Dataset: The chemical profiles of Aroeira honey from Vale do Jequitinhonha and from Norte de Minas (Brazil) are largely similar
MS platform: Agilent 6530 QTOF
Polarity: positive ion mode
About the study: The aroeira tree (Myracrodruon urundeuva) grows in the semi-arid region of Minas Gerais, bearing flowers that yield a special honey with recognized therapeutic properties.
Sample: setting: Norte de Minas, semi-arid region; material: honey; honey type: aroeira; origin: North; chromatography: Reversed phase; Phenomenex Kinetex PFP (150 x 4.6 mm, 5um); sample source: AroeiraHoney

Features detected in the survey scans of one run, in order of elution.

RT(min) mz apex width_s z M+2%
10.06 132.044 2.5e3 11 - -
10.06 393.104 1.1e3 4 - -
10.06 167.072 1.0e3 3 - -
10.06 152.904 9.8e2 3 - -
10.07 281.165 1.7e3 4 - -
10.07 279.162 1.7e3 4 - -
10.07 353.155 1.4e3 5 - -
10.07 308.142 1.2e3 6 - -
10.07 265.024 1.6e3 11 - -
10.07 151.112 1.2e3 6 - -
10.08 149.061 1.5e3 4 - -
10.08 147.047 1.3e3 3 - -
10.08 211.097 1.3e3 3 - -
10.08 265.026 1.3e3 8 - -
10.09 363.200 2.8e3 5 - -
10.09 179.070 2.6e3 5 - -
10.09 127.039 2.4e3 9 - -
10.09 255.113 1.9e3 4 - -
10.09 155.033 1.5e3 3 - -
10.09 201.098 1.1e3 4 - -
10.09 186.149 1.0e3 6 - -
10.10 209.115 2.8e3 5 - -
10.10 271.112 1.9e3 6 - -
10.10 387.160 1.8e3 6 - -
10.10 126.967 1.1e3 9 - -
10.11 347.120 2.0e3 22 - -
10.11 533.219 1.8e3 5 1 -
10.11 353.111 1.8e3 9 - -
10.11 146.059 1.6e3 8 - -
10.11 343.130 1.6e3 4 - -
10.11 133.064 1.2e3 6 - -
10.11 571.198 1.1e3 4 - -
10.12 175.086 3.9e3 5 - -
10.12 362.197 3.4e3 4 - -
10.12 367.078 3.1e3 8 1 -
10.12 367.130 2.4e3 6 - -
10.12 194.080 2.4e3 5 - -
10.12 383.099 2.2e3 5 - -
10.12 355.174 2.0e3 3 - -
10.12 309.092 1.9e3 4 - -
10.12 373.145 1.7e3 5 - -
10.12 144.102 9.9e2 37 - -
10.12 300.123 3.6e3 4 - -
10.12 194.082 3.1e3 4 - -
10.12 150.092 2.4e3 4 - -
10.12 333.188 2.2e3 6 - -
10.12 206.080 1.9e3 4 - -
10.12 423.086 1.4e3 3 - -
10.12 129.101 1.2e3 7 - -
10.12 294.133 1.2e3 6 - -
10.13 293.126 4.2e3 5 - -
10.13 357.152 3.6e3 7 - -
10.13 300.125 3.1e3 5 - -
10.13 136.076 1.3e3 6 - -
10.14 254.118 2.1e3 5 - -
10.14 148.076 2.0e3 6 - -
10.14 103.054 1.5e3 7 - -
10.14 335.101 1.4e3 5 - -
10.14 360.169 1.1e3 6 - -
10.14 176.072 9.9e2 6 - -
10.15 333.183 1.8e3 13 - -
10.15 359.168 1.3e3 3 - -
10.15 285.126 1.1e3 10 - -
10.16 297.241 3.9e3 5 - -
10.16 476.305 2.8e3 4 - -
10.16 459.279 2.4e3 4 - -
10.16 279.159 1.8e3 29 - -
10.16 150.127 1.3e3 11 - -
10.16 353.303 1.2e3 23 - -
10.17 317.156 3.8e3 5 1 -
10.17 329.172 3.2e3 5 - -
10.17 391.285 2.6e3 35 - -
10.17 315.154 2.6e3 6 - -
10.17 104.107 1.4e3 13 - -
10.17 123.117 1.3e3 13 - -
10.17 267.113 1.3e3 3 - -
10.17 314.127 1.2e3 5 - -
10.17 261.043 1.1e3 16 - -
10.17 449.790 1.1e3 18 - -
10.18 331.136 3.9e3 6 - -
10.18 343.136 3.9e3 5 1 -
10.18 162.092 1.7e3 8 - -
10.18 429.237 1.2e3 5 - -
10.18 273.131 1.0e3 5 - -
10.18 162.113 1.0e3 10 - -
10.18 313.174 1.0e3 8 - -
10.18 112.076 9.8e2 4 - -
10.18 943.994 9.8e2 11 - -
10.18 215.126 1.6e3 4 - -
10.18 262.178 1.6e3 5 - -
10.18 251.127 1.5e3 3 - -
10.18 180.102 1.5e3 5 - -
10.18 127.074 1.4e3 14 - -
10.18 388.129 1.1e3 18 - -
10.18 293.131 1.1e3 4 - -
10.18 167.064 1.1e3 6 - -
10.18 199.092 9.9e2 2 - -
10.19 211.028 3.8e3 4 - -
10.19 227.111 2.8e3 4 1 -
10.19 200.107 1.8e3 4 - -
